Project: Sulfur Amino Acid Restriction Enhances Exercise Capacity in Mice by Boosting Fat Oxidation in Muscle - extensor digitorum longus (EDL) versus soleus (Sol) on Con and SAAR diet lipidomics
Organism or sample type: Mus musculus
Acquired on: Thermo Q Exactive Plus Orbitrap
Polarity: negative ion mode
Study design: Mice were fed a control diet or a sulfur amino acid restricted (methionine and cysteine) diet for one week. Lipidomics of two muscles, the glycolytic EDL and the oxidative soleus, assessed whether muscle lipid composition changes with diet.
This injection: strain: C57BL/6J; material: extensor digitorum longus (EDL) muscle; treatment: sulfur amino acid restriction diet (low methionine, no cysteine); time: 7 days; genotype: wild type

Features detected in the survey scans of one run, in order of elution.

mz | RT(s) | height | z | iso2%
723.541 | 1222 | 4.8e4 | - | -
761.392 | 1222 | 4.7e4 | - | -
495.216 | 1222 | 4.7e4 | - | -
919.753 | 1224 | 1.1e5 | 1 | -
285.098 | 1224 | 5.9e4 | - | -
858.597 | 1224 | 5.4e4 | - | -
949.766 | 1224 | 5.0e4 | - | -
503.229 | 1224 | 4.9e4 | - | -
798.391 | 1224 | 4.3e4 | - | -
209.027 | 1225 | 6.3e4 | - | -
389.218 | 1227 | 5.5e4 | - | -
385.187 | 1227 | 5.2e4 | - | -
246.953 | 1227 | 4.4e4 | - | -
355.286 | 1228 | 4.2e4 | - | -
982.864 | 1229 | 6.6e4 | - | -
341.223 | 1229 | 5.9e4 | - | -
453.395 | 1229 | 5.4e4 | - | -
341.206 | 1229 | 5.3e4 | - | -
760.315 | 1231 | 9.8e4 | - | -
698.606 | 1231 | 6.8e4 | - | -
761.928 | 1231 | 4.8e4 | - | -
852.474 | 1231 | 4.6e4 | - | -
325.311 | 1232 | 7.1e4 | - | -
491.317 | 1232 | 6.4e4 | - | -
782.589 | 1232 | 4.6e4 | - | -
327.254 | 1232 | 4.3e4 | - | -
217.108 | 1234 | 6.6e4 | - | -
255.360 | 1234 | 6.2e4 | - | -
766.613 | 1234 | 6.1e4 | - | -
286.000 | 1234 | 5.4e4 | - | -
417.322 | 1235 | 7.7e4 | - | -
239.093 | 1235 | 5.9e4 | - | -
418.196 | 1235 | 5.4e4 | - | -
212.006 | 1235 | 4.0e4 | - | -
761.316 | 1236 | 8.3e4 | - | -
727.530 | 1236 | 7.2e4 | - | -
489.273 | 1236 | 5.8e4 | - | -
269.103 | 1236 | 5.1e4 | - | -
445.244 | 1236 | 4.9e4 | - | -
287.004 | 1236 | 4.4e4 | - | -
